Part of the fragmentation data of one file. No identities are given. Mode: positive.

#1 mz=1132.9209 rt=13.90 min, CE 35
703.895 (5), 913.846 (11), 914.180 (17), 914.514 (11), 914.847 (5), 981.540 (26), 981.873 (50), 982.206 (42), 982.540 (22), 982.872 (5), 1035.557 (43), 1035.891 (93), 1036.224 (100), 1036.557 (62), 1036.891 (17)

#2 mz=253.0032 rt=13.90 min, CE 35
85.028 (6), 90.976 (2), 104.107 (4), 123.117 (2), 151.112 (3), 214.896 (2), 224.092 (1), 225.915 (1), 225.980 (1), 228.923 (1), 229.905 (1), 229.957 (1), 229.995 (2), 230.892 (5), 230.919 (2), 232.907 (2), 234.993 (2), 247.968 (2), 248.005 (1), 248.902 (9), 253.003 (100)

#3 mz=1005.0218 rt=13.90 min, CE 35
619.319 (14), 675.301 (100), 676.304 (25), 732.403 (20), 762.333 (55), 763.336 (16), 763.938 (12), 764.431 (32), 764.932 (20), 820.402 (15), 820.903 (11), 856.970 (18), 857.464 (54), 857.964 (39), 860.464 (18), 921.491 (29), 921.985 (91), 922.485 (66), 922.985 (24), 930.495 (15), 930.994 (19), 931.495 (11), 987.010 (24), 987.505 (72), 988.004 (61), 988.506 (36), 989.506 (22), 996.016 (18)

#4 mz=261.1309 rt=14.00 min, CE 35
106.065 (4), 146.060 (28), 147.063 (6), 216.101 (8), 217.104 (7), 219.898 (25), 232.039 (6), 237.908 (100), 238.945 (8), 243.100 (21), 243.211 (7), 255.918 (14)

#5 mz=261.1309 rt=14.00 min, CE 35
219.897 (35), 219.990 (4), 232.039 (6), 233.107 (10), 237.908 (100), 238.001 (16), 243.101 (11), 255.919 (12)

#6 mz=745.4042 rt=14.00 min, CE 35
645.849 (10), 646.350 (8), 671.700 (20), 672.034 (23), 672.368 (15), 677.703 (19), 678.038 (18), 678.372 (10), 691.711 (10), 695.040 (9), 697.383 (11), 697.717 (13), 698.051 (9), 700.711 (44), 701.045 (51), 701.378 (31), 701.713 (12), 706.714 (95), 707.049 (100), 707.383 (65), 707.717 (29), 710.370 (8), 710.871 (7), 712.717 (8), 713.052 (8), 733.062 (8), 733.395 (13), 733.728 (8)

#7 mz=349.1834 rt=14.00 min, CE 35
175.033 (13), 203.064 (6), 273.101 (3), 275.117 (5), 276.969 (5), 280.890 (4), 281.904 (4), 285.102 (5), 290.980 (4), 291.120 (8), 294.979 (5), 302.890 (5), 302.915 (8), 303.112 (25), 304.116 (5), 305.156 (12), 308.845 (4), 308.959 (4), 320.925 (6), 321.023 (8), 321.123 (5), 325.871 (27), 325.958 (4), 326.878 (5), 331.107 (20), 331.153 (22), 332.111 (4), 349.183 (100)

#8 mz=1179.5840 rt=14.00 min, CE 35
1053.876 (9), 1054.210 (8), 1054.545 (4), 1082.553 (50), 1082.887 (100), 1083.220 (98), 1083.554 (59), 1083.886 (24)

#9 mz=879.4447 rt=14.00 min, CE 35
274.092 (33), 292.102 (8), 366.139 (5), 607.664 (28), 607.998 (31), 608.332 (19), 621.322 (6), 626.671 (8), 627.005 (6), 715.638 (7), 763.397 (38), 763.899 (28), 764.399 (12), 766.157 (48), 766.408 (92), 766.658 (100), 766.909 (72), 767.159 (33), 767.409 (8), 806.671 (11), 806.922 (27), 807.172 (35), 807.422 (28), 807.672 (12), 811.099 (6), 811.434 (10), 811.768 (5), 812.931 (7)

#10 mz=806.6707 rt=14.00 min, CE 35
366.139 (5), 607.664 (27), 607.999 (25), 608.333 (14), 608.665 (6), 621.323 (8), 626.671 (8), 627.005 (8), 715.387 (5), 715.639 (12), 715.889 (6), 716.382 (5), 716.630 (7), 752.394 (5), 752.729 (6), 763.398 (24), 763.899 (14), 764.399 (7), 766.158 (40), 766.408 (87), 766.659 (100), 766.909 (67), 767.159 (33), 767.409 (8)

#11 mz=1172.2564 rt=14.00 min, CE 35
763.397 (6), 763.899 (5), 953.514 (8), 953.849 (20), 954.182 (18), 954.515 (9), 1021.208 (18), 1021.542 (42), 1021.875 (48), 1022.208 (27), 1022.542 (9), 1075.225 (31), 1075.560 (75), 1075.893 (100), 1076.226 (65), 1076.559 (24)

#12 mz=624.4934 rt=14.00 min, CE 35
201.087 (10), 563.795 (27), 564.045 (29), 564.296 (22), 564.547 (10), 585.298 (19), 585.633 (16), 585.966 (8), 591.147 (34), 591.314 (59), 591.481 (59), 591.648 (37), 591.813 (12), 596.310 (10), 601.650 (47), 601.817 (87), 601.984 (100), 602.151 (82), 602.318 (39), 602.485 (17), 609.819 (16), 609.986 (17), 613.826 (40), 613.993 (61), 614.160 (71), 614.327 (57), 614.495 (26), 614.661 (8)

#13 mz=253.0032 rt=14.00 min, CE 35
208.969 (1), 224.050 (1), 226.007 (2), 229.943 (1), 230.892 (1), 234.992 (3), 235.206 (1), 244.018 (1), 247.954 (1), 253.003 (100)

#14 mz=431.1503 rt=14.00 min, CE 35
300.103 (10), 313.110 (5), 317.095 (8), 349.102 (73), 350.105 (5), 358.117 (100), 374.138 (47), 386.164 (6), 408.148 (8), 415.253 (20), 422.145 (19), 423.139 (12)

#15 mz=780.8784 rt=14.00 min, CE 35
300.155 (14), 328.161 (28), 329.145 (14), 346.172 (24), 387.188 (20), 417.209 (52), 456.209 (12), 516.278 (40), 537.266 (18), 555.277 (73), 556.280 (18), 573.287 (53), 574.290 (13), 608.297 (12), 642.320 (19), 644.337 (32), 672.326 (15), 672.827 (13), 701.346 (44), 702.349 (15), 727.349 (17), 727.848 (20), 731.368 (100), 732.371 (32), 736.354 (71), 736.856 (72), 737.357 (23), 763.365 (13)

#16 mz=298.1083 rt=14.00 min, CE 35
220.131 (100), 221.134 (7), 264.121 (5)

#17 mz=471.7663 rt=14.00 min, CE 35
229.154 (100), 230.158 (11), 406.219 (7), 414.234 (16), 440.250 (5), 448.763 (7), 449.264 (4), 458.260 (11), 462.761 (9)

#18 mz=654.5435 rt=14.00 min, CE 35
476.249 (7), 559.304 (7), 601.317 (9), 601.518 (17), 601.718 (13), 601.919 (8), 610.713 (9), 610.914 (8), 611.114 (7), 614.116 (41), 614.317 (56), 614.518 (53), 614.718 (32), 614.918 (15), 619.321 (9), 628.724 (7), 629.997 (8), 630.332 (7), 632.127 (8), 638.342 (11), 638.542 (10), 638.742 (7), 641.743 (62), 641.944 (100), 642.144 (78), 642.344 (42), 642.545 (22), 642.744 (7)

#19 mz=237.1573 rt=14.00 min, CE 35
81.070 (6), 104.071 (88), 132.987 (70), 147.003 (7), 171.120 (16), 179.068 (15), 179.107 (6), 180.110 (9), 190.159 (19), 192.065 (10), 196.976 (18), 208.933 (9), 213.923 (78), 214.004 (7), 214.964 (7), 214.987 (25), 215.059 (9), 218.156 (9), 219.101 (9), 219.113 (11), 219.137 (12), 219.148 (6), 219.174 (6), 219.210 (20), 220.060 (7), 220.097 (10), 220.133 (100), 231.933 (11)

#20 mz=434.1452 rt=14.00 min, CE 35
317.095 (7), 359.112 (4), 368.128 (60), 382.115 (25), 391.130 (50), 416.134 (14), 416.257 (17), 417.123 (8), 417.259 (4), 419.141 (6), 425.139 (100), 426.134 (25)

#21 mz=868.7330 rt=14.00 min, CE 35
350.170 (9), 512.271 (18), 513.229 (13), 752.344 (14), 752.678 (15), 753.011 (10), 760.398 (15), 770.834 (35), 771.334 (24), 787.362 (16), 787.862 (15), 792.368 (9), 801.367 (31), 801.702 (31), 802.036 (23), 817.409 (17), 819.360 (100), 819.862 (81), 820.362 (21), 833.718 (10), 834.053 (15), 834.386 (11), 836.896 (18), 837.398 (16), 847.753 (14), 855.907 (45), 856.408 (42), 856.910 (19)

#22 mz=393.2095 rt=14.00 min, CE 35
149.022 (2), 227.059 (3), 259.082 (46), 260.086 (4), 281.172 (4), 302.819 (4), 319.107 (2), 320.829 (8), 322.252 (7), 324.893 (12), 324.915 (3), 332.948 (2), 346.941 (4), 347.101 (9), 348.105 (2), 349.182 (5), 351.917 (3), 352.060 (5), 352.193 (6), 365.113 (5), 369.929 (17), 370.203 (3), 370.913 (8), 375.098 (7), 375.131 (7), 375.179 (5), 393.209 (100)

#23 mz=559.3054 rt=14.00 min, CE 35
197.128 (6), 203.102 (5), 225.123 (5), 353.182 (22), 407.737 (7), 467.912 (15), 468.246 (12), 482.225 (6), 494.269 (5), 496.275 (12), 498.521 (6), 498.773 (5), 505.607 (44), 505.941 (31), 506.275 (13), 517.299 (6), 525.784 (9), 526.036 (10), 526.285 (7), 545.796 (5), 546.043 (6), 548.293 (12), 548.627 (10), 550.048 (73), 550.297 (100), 550.547 (81), 550.798 (42), 551.048 (14)

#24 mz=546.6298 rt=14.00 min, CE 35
173.128 (55), 201.123 (100), 254.150 (68), 266.041 (7), 318.830 (7), 333.214 (7), 336.050 (8), 357.251 (10), 411.121 (7), 414.509 (7), 434.940 (7), 435.678 (7), 475.712 (8), 478.885 (35), 487.280 (54), 498.277 (9), 498.283 (8), 511.611 (8), 517.319 (7), 522.902 (12), 526.583 (7), 528.513 (73), 529.375 (7), 534.620 (31), 534.952 (78), 535.285 (49), 535.619 (7), 542.018 (7)

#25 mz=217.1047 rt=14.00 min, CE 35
80.948 (16), 126.091 (28), 155.070 (7), 158.117 (12), 173.080 (5), 176.972 (41), 189.102 (4), 190.003 (6), 194.982 (7), 198.112 (68), 198.148 (7), 199.116 (9), 199.152 (100), 199.988 (7), 200.092 (4), 200.128 (36), 200.155 (10), 201.112 (9), 208.014 (10)

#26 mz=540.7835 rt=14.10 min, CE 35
475.235 (12), 475.737 (8), 484.241 (13), 484.742 (7), 517.780 (5), 518.281 (4), 526.786 (12), 527.286 (6), 531.778 (100), 532.279 (48), 532.780 (7)

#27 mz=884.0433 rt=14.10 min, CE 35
440.176 (84), 734.772 (32), 734.972 (57), 735.172 (63), 735.372 (40), 810.215 (29), 810.415 (35), 810.614 (26), 814.017 (28), 821.619 (38), 821.820 (43), 822.019 (39), 836.425 (23), 836.625 (57), 836.826 (62), 837.026 (47), 837.226 (35), 844.422 (100), 845.424 (41), 847.831 (23), 848.029 (46), 848.231 (60), 848.430 (55), 848.630 (31), 851.928 (27), 852.177 (41), 852.429 (51), 852.679 (27)

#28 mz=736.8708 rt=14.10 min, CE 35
239.101 (33), 259.102 (30), 353.144 (27), 440.176 (100), 441.179 (20), 497.198 (30), 681.947 (18), 684.850 (25), 685.016 (26), 685.184 (22), 697.187 (23), 697.354 (40), 697.521 (58), 697.689 (38), 697.855 (27), 701.381 (25), 706.693 (19), 706.858 (43), 707.030 (63), 707.189 (52), 707.363 (33), 711.957 (17), 715.360 (41), 715.561 (71), 715.761 (75), 715.961 (42), 716.161 (25), 725.360 (16)

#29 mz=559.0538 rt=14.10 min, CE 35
197.128 (5), 203.102 (4), 225.123 (5), 353.181 (21), 407.737 (5), 467.913 (14), 468.247 (10), 482.224 (6), 496.276 (14), 498.772 (7), 505.607 (46), 505.941 (26), 506.275 (13), 506.611 (5), 517.298 (5), 525.786 (7), 526.036 (7), 530.539 (5), 545.794 (4), 546.043 (6), 546.294 (4), 548.293 (10), 548.627 (10), 550.048 (71), 550.297 (100), 550.547 (73), 550.797 (33), 551.048 (15)

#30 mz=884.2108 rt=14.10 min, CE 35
745.889 (13), 802.430 (19), 802.933 (13), 829.939 (11), 830.190 (10), 834.442 (10), 834.692 (10), 845.437 (19), 845.687 (16), 845.939 (13), 859.456 (20), 859.706 (28), 859.956 (20), 860.205 (14), 863.710 (47), 863.960 (100), 864.210 (98), 864.460 (65), 864.709 (34), 864.957 (16), 866.460 (11), 866.961 (11), 868.212 (56), 868.462 (97), 868.713 (93), 868.963 (57), 869.212 (29), 869.458 (14)

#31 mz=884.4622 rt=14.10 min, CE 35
681.367 (10), 745.889 (12), 802.429 (16), 802.932 (12), 829.938 (14), 830.190 (10), 834.442 (10), 834.692 (11), 845.437 (18), 845.687 (14), 845.938 (10), 859.456 (21), 859.705 (26), 859.955 (20), 860.205 (13), 863.709 (51), 863.959 (100), 864.209 (96), 864.459 (58), 864.709 (36), 864.955 (16), 866.460 (12), 868.211 (50), 868.462 (95), 868.712 (81), 868.963 (61), 869.212 (28), 869.456 (14)

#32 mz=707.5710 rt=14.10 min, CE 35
612.838 (14), 641.336 (15), 663.691 (15), 664.024 (17), 664.831 (21), 667.554 (20), 667.755 (31), 667.955 (31), 668.156 (23), 673.336 (44), 673.836 (27), 674.337 (13), 675.846 (22), 676.350 (28), 682.023 (16), 682.359 (16), 691.168 (21), 691.368 (43), 691.569 (49), 691.769 (32), 691.969 (17), 694.771 (46), 694.971 (90), 695.171 (100), 695.374 (85), 695.571 (27), 695.713 (26), 696.046 (13)

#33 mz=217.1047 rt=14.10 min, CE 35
84.081 (11), 121.101 (8), 126.091 (29), 133.101 (8), 135.117 (7), 147.117 (10), 155.070 (13), 156.102 (8), 161.132 (13), 170.096 (11), 170.118 (38), 173.080 (8), 174.091 (6), 175.148 (6), 176.070 (6), 176.972 (49), 189.102 (11), 190.085 (7), 194.974 (8), 198.113 (100), 198.149 (7), 199.086 (9), 199.115 (13), 199.147 (7), 199.988 (8), 200.071 (8), 200.092 (14), 200.128 (55)

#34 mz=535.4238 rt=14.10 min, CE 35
173.092 (65), 201.087 (100), 305.680 (16), 314.171 (12), 343.844 (16), 473.919 (51), 474.252 (19), 507.128 (16), 507.268 (12), 510.985 (6), 511.125 (5), 513.413 (20), 513.557 (5), 513.603 (5), 513.770 (6), 515.842 (5), 515.986 (45), 516.130 (30), 516.273 (56), 518.490 (15), 521.563 (5), 524.948 (5), 526.279 (6), 526.424 (44), 526.568 (22), 526.708 (23), 527.274 (15), 528.132 (6)

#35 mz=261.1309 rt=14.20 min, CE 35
231.061 (9), 237.908 (100), 243.101 (10), 243.211 (9), 255.919 (72)

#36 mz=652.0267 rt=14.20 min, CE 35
435.240 (6), 543.303 (7), 543.805 (5), 568.345 (37), 569.348 (11), 573.296 (7), 573.797 (5), 584.822 (5), 589.321 (28), 589.655 (27), 589.989 (14), 590.323 (4), 593.827 (7), 594.329 (4), 595.325 (100), 595.659 (92), 595.993 (47), 596.326 (14), 608.814 (12), 609.315 (7), 639.383 (21), 640.387 (8)

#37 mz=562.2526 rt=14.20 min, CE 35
263.069 (5), 391.128 (5), 409.138 (100), 410.141 (15), 487.255 (21), 488.258 (6), 520.170 (16), 538.181 (90), 539.184 (19)

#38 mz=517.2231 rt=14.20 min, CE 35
177.049 (1), 193.044 (3), 195.060 (8), 221.076 (3), 237.071 (4), 239.086 (25), 243.120 (5), 253.102 (2), 265.102 (13), 283.112 (11), 287.146 (8), 309.128 (9), 327.139 (11), 331.172 (3), 353.154 (2), 371.165 (4), 415.191 (35), 449.236 (2), 473.259 (11), 477.230 (17), 497.217 (1), 499.212 (8), 517.223 (100)

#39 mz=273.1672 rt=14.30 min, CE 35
105.069 (8), 170.096 (5), 179.033 (5), 196.112 (100), 214.917 (20), 215.125 (23), 228.105 (8), 231.899 (15), 232.890 (5), 232.928 (17), 239.128 (7), 244.959 (6), 249.880 (10), 249.909 (13), 249.926 (22), 250.877 (41), 250.901 (11), 250.987 (7), 254.094 (8), 254.915 (18), 255.099 (9), 255.136 (6), 255.174 (11), 255.211 (8), 255.992 (6), 257.138 (10), 258.128 (8), 273.167 (7)

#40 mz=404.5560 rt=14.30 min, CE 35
132.102 (100), 159.091 (10), 245.186 (22), 297.168 (12), 354.854 (5), 361.690 (15), 363.789 (9), 379.255 (10), 380.792 (5), 381.800 (11), 386.134 (53), 386.350 (7), 387.140 (5), 389.241 (13), 396.201 (44)

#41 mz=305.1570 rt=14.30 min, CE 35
175.034 (46), 176.065 (7), 182.117 (15), 221.153 (6), 236.907 (15), 247.012 (14), 247.094 (5), 259.111 (5), 261.131 (24), 264.961 (6), 265.023 (13), 276.896 (37), 280.868 (8), 281.875 (43), 282.971 (24), 286.129 (5), 287.127 (100), 287.237 (18), 288.133 (5), 305.157 (80)

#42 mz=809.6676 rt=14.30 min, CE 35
645.850 (10), 646.351 (7), 695.013 (7), 695.347 (8), 701.366 (6), 710.371 (8), 723.872 (9), 724.373 (7), 766.913 (9), 767.413 (8), 777.658 (7), 777.909 (7), 784.912 (6), 785.162 (8), 785.411 (7), 788.394 (9), 788.896 (7), 789.167 (18), 789.416 (36), 789.667 (35), 789.916 (23), 790.167 (11), 793.669 (57), 793.919 (100), 794.169 (90), 794.419 (51), 794.669 (25), 794.919 (8)

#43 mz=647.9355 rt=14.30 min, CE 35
353.182 (10), 527.767 (10), 559.766 (29), 560.267 (16), 568.314 (9), 571.283 (11), 599.710 (8), 603.282 (37), 603.783 (23), 604.284 (9), 606.312 (17), 606.646 (16), 606.980 (8), 627.826 (16), 628.130 (12), 628.330 (29), 628.531 (10), 631.534 (62), 631.734 (100), 631.934 (88), 632.135 (53), 632.335 (25), 632.536 (9), 635.135 (21), 635.336 (38), 635.536 (36), 635.737 (21), 635.937 (10)

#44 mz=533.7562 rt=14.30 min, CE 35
215.139 (21), 514.177 (100), 515.181 (23)

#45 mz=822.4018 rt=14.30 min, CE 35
328.161 (7), 718.352 (9), 718.602 (11), 718.852 (12), 719.105 (6), 736.113 (10), 736.360 (6), 736.612 (14), 761.377 (6), 763.872 (5), 767.045 (13), 767.381 (15), 767.714 (17), 768.124 (19), 768.375 (33), 768.625 (9), 768.879 (13), 795.885 (7), 796.385 (6), 800.139 (56), 800.390 (100), 800.640 (77), 800.891 (48), 801.141 (16), 809.733 (5), 810.066 (16), 810.399 (5), 810.733 (6)

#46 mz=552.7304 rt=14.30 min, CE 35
339.202 (12), 388.168 (7), 429.190 (6), 437.702 (100), 438.204 (43), 438.705 (9), 495.216 (15), 495.717 (6), 503.195 (18), 503.697 (8), 543.724 (10), 544.217 (23), 544.718 (9)

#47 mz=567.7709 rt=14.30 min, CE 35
253.085 (8), 343.161 (14), 364.117 (7), 382.128 (24), 390.168 (5), 477.201 (6), 495.211 (100), 496.214 (21), 515.250 (8), 515.751 (4), 527.245 (4), 558.765 (12)

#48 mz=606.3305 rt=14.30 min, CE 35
245.185 (4), 407.251 (15), 431.719 (7), 440.724 (12), 441.225 (5), 475.235 (79), 475.736 (39), 476.237 (8), 484.240 (54), 484.742 (24), 517.780 (9), 518.281 (5), 526.785 (16), 527.286 (8), 531.777 (100), 532.278 (47), 532.779 (9), 540.782 (26), 541.284 (12), 593.330 (8), 597.324 (15), 597.826 (7)

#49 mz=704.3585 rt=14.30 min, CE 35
274.092 (100), 292.103 (49), 366.141 (4), 454.154 (15), 607.664 (54), 607.997 (49), 608.332 (25), 608.666 (5), 613.131 (4), 613.328 (14), 621.323 (14), 626.672 (15), 627.004 (15), 627.339 (30), 650.686 (14), 657.236 (81), 658.240 (22), 674.699 (4)

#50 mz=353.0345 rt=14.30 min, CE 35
217.990 (26), 236.000 (20), 268.018 (100), 269.021 (11), 286.029 (13), 309.044 (6), 329.906 (8), 330.018 (27), 334.918 (5)

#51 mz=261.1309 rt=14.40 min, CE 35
217.105 (7), 219.898 (69), 233.165 (7), 237.908 (100), 243.101 (21), 243.113 (7), 243.137 (5), 243.173 (5), 243.211 (17), 244.096 (5), 255.919 (9), 261.130 (4)
